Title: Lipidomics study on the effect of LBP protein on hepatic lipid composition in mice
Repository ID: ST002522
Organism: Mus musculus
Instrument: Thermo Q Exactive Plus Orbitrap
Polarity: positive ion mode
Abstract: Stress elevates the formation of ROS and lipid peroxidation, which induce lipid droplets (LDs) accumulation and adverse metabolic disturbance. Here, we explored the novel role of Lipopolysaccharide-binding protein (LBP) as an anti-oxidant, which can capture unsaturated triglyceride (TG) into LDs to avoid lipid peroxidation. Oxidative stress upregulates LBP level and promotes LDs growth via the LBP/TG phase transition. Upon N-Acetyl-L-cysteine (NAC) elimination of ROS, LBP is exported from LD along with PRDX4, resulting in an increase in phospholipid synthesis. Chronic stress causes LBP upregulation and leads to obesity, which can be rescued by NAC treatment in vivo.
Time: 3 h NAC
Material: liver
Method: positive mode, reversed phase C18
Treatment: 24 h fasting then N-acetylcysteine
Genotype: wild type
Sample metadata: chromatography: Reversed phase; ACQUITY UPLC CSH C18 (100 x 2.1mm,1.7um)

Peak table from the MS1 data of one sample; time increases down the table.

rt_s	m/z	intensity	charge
886	751.764	4.2e6	1
886	874.725	2.9e6	1
886	708.697	2.3e6	-
886	1519.953	2.0e6	1
886	764.572	1.7e6	1
886	722.712	1.6e6	1
886	598.490	1.3e6	-
886	737.749	1.3e6	-
886	750.659	7.7e5	1
886	750.558	7.4e5	1
886	892.735	6.5e5	-
888	658.541	7.4e5	-
889	303.231	1.5e6	1
890	941.801	1.5e6	1
890	893.719	7.4e5	-
892	826.669	3.2e6	-
892	828.684	3.1e6	1
892	854.699	1.1e6	-
892	637.610	6.4e5	-
893	966.754	3.8e6	1
893	967.818	1.1e6	1
893	659.594	1.1e6	1
893	675.590	8.6e5	-
894	1016.769	2.2e6	1
894	578.622	8.4e5	-
896	657.521	2.8e6	-
897	1518.021	8.5e6	1
897	635.540	7.9e6	1
897	249.184	6.3e6	1
897	623.503	4.8e6	1
897	722.643	4.8e6	1
897	736.660	3.6e6	1
897	890.722	3.2e6	1
897	708.628	2.1e6	1
897	910.747	2.1e6	1
897	679.577	2.1e6	-
897	649.519	2.0e6	1
897	1500.994	2.0e6	1
897	652.566	2.0e6	1
897	794.643	1.6e6	-
